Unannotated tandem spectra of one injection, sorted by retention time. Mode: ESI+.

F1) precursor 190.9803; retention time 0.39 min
strong (>30%): 105.9632
medium (5-30%): 108.9258 112.9217 132.0442
weak (<5%): 105.9313 107.9321 108.9105 108.9476 112.9415

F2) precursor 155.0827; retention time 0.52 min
strong (>30%): 138.0529 155.0795
medium (5-30%): 110.0592 127.0893

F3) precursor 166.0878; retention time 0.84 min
strong (>30%): 103.0570
medium (5-30%): 118.0665 157.1991
weak (<5%): 103.0944 103.1175

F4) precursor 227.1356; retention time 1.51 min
strong (>30%): 100.0400
medium (5-30%): 100.1046 114.5034 120.3018 145.7411

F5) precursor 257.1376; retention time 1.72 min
strong (>30%): 151.0549 151.0726 163.0746 164.0780 165.0883 177.0876
medium (5-30%): 162.1628 163.8203

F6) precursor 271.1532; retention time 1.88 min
strong (>30%): 163.0737 165.0887
medium (5-30%): 166.0727 166.0906 195.0969
weak (<5%): 165.1413 165.1981 166.1356

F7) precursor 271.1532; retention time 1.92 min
strong (>30%): 165.0888
medium (5-30%): 166.0951 177.0875 195.0919 197.1149
weak (<5%): 137.0774 161.1887 163.0737 165.1523 166.1445

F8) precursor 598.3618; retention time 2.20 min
strong (>30%): 158.1184 598.3577
medium (5-30%): 113.0599 115.8587 258.1107
weak (<5%): 113.0784 158.1724 159.0939 176.1307 568.5601

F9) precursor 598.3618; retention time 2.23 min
strong (>30%): 116.0716 158.1187
medium (5-30%): 113.0586 116.1069 159.1203
weak (<5%): 116.1397 117.0695 122.0948 149.9551 307.7351

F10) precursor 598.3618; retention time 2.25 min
strong (>30%): 158.1186
medium (5-30%): 113.0615 176.1354 293.1286 406.2208 598.3588
weak (<5%): 158.1735 207.1107 285.1518 540.1539

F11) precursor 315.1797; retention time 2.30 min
strong (>30%): 134.0409 163.0737 164.0746
medium (5-30%): 163.9718 165.0895 177.0835 177.1030 260.0616
weak (<5%): 264.3123 301.9876

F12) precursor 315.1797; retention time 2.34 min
strong (>30%): 163.0752 239.1244
medium (5-30%): 177.0936 207.0978 208.0999 209.1272 283.1539 283.2402 285.1650 315.1789

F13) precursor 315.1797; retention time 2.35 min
strong (>30%): 163.0736 177.0886
medium (5-30%): 134.0480 145.0862 163.1034 177.8853 178.0896 189.0206
weak (<5%): 163.1258

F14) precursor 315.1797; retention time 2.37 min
strong (>30%): 163.0727 239.1261
medium (5-30%): 164.0726 177.0832 207.1001 209.1161
weak (<5%): 163.1441 164.1010 207.1415 240.1288

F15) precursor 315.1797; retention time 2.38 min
strong (>30%): 163.0727 177.0905
medium (5-30%): 107.9284 109.0491 166.0875 177.1246
weak (<5%): 165.0940 166.1362 312.3118

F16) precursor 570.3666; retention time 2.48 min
strong (>30%): 570.3688
medium (5-30%): 116.0654 158.1205
weak (<5%): 208.7620 459.9853 476.3756 482.0887 511.8574 566.6507 566.9329

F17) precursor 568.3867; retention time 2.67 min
strong (>30%): 116.0719 158.1177
medium (5-30%): 113.0648 113.0857 293.1332 377.0903 509.9305
weak (<5%): 116.1198 158.0642 436.8865

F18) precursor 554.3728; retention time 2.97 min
strong (>30%): 158.1184 554.3724
weak (<5%): 116.0674 158.1730 158.1925 158.9096 550.6511 551.1431 552.2219

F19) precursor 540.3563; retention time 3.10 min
strong (>30%): 146.0815
medium (5-30%): 128.0690 146.1238 186.1329 209.1159 378.2762 540.3508
weak (<5%): 177.1620 217.1559 359.2573

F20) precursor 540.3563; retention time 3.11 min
strong (>30%): 100.0752 146.0818
medium (5-30%): 110.0616 128.0696 146.1149 151.1511 170.1084 189.1640
weak (<5%): 110.0791 146.1363

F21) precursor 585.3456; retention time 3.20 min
strong (>30%): 293.1748
medium (5-30%): 111.0445 125.0578 167.0701 171.1216 191.1416 219.1190 234.1240 235.1372 294.1825

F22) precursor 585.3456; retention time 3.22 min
strong (>30%): 293.1776
medium (5-30%): 219.1001 235.1271 239.1273 292.9615 293.1343 294.1595 316.1732
weak (<5%): 292.6936 293.3488

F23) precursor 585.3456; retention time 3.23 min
strong (>30%): 119.0840 139.0412 235.1301 293.1805
medium (5-30%): 235.1794 237.1515 293.2305 293.2713 293.3145 422.4112

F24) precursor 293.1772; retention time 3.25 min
strong (>30%): 293.1772
medium (5-30%): 139.0400 170.1057 182.1111 216.1118 234.1283 235.1427 275.1678
weak (<5%): 109.0629 207.1056

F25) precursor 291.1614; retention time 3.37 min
strong (>30%): 291.1621
medium (5-30%): 133.1029 149.0197 161.0972 189.1023 189.1238 234.1220 235.1360 273.1429
weak (<5%): 134.1075

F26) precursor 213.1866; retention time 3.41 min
strong (>30%): 121.1019 123.1179
weak (<5%): 121.1310 149.0413

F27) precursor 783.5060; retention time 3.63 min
strong (>30%): 403.2487
medium (5-30%): 404.2454
weak (<5%): 166.8898 272.3203 403.3439 403.4411 404.1545 404.3084 680.3438 739.7277

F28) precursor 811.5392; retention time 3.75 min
strong (>30%): 417.2643
medium (5-30%): 418.2676 811.5385
weak (<5%): 417.0645 417.3426 417.3986 417.7508 417.8465 417.8741 418.3340

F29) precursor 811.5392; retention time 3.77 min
strong (>30%): 417.2628 811.5430
medium (5-30%): 417.2129 418.2709
weak (<5%): 416.1713 418.1133 418.3239 471.6936 806.2922 808.0123

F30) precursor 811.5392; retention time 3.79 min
strong (>30%): 417.2639 811.5401
medium (5-30%): 418.2592
weak (<5%): 415.7453 417.3651 417.4341 417.7413 418.1022 806.9741

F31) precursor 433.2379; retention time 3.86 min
strong (>30%): 109.0610 119.0464 137.0591 235.0368
medium (5-30%): 110.0791 133.0698 137.1182 235.0677
weak (<5%): 235.1370 335.1031

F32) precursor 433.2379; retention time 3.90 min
strong (>30%): 109.0669 137.0612
medium (5-30%): 110.0646 127.0518 155.0702
weak (<5%): 109.0997 127.0812 137.1096 192.0131 299.1101

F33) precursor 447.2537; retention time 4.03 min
strong (>30%): 105.0679 109.0672 133.0655 151.0767 213.0745
medium (5-30%): 103.0548 107.0885 107.0982 121.0627 165.0874

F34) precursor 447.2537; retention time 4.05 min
strong (>30%): 105.0695 151.0755 235.0373 249.0515 263.0685
medium (5-30%): 111.1136 121.0639 137.0602 147.0839 165.0872

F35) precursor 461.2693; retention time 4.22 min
strong (>30%): 165.0921 249.0533 263.0692
medium (5-30%): 105.0684 109.0636 119.0882 123.0491 151.0758 191.1759 461.2737

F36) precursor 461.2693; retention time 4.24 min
strong (>30%): 165.0923 249.0554 263.0704
medium (5-30%): 119.0823 121.0646 151.0723 166.0966 167.0702 193.1914 249.0908

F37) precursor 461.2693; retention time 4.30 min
strong (>30%): 137.0616 235.0367 249.0469
medium (5-30%): 133.0632 179.0103 249.0700 250.0507 250.0724 263.0687 264.0015

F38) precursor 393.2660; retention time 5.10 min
strong (>30%): 105.0695 107.0878 108.0907 133.0653 134.1024 147.1183 150.1002 203.1343
medium (5-30%): 135.0803 204.1522

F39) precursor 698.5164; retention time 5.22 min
strong (>30%): 235.0384 282.2828
medium (5-30%): 109.0635 245.2269 282.1806 283.2807
weak (<5%): 235.1050 265.2544 280.9901 283.8594

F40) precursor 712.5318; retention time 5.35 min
strong (>30%): 249.0525 431.2596 712.5385
medium (5-30%): 151.0744 249.0935 249.1655 282.2805 282.3507 432.2347 564.1069

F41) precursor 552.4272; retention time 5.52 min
strong (>30%): 195.1002 227.1283 520.3989
medium (5-30%): 151.0694 337.2585 337.3263 401.0897 456.3524 488.3816 530.8135

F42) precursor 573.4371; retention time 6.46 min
strong (>30%): 177.0900
medium (5-30%): 177.1620 193.1211 206.1159 207.0983 223.1294 283.1531
weak (<5%): 179.2104 191.1061 193.1431

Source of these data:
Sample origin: Salinispora mooreana
Acquired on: 6520 Quadrupole Time-of-Flight LC/MS
Strain: CNY_646
Medium: A1 medium
Setting: isolation site: Red sea
Extract: ethyl acetate
Time: day 12
Data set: Salinispora chemotyping project
Tags: salinispora
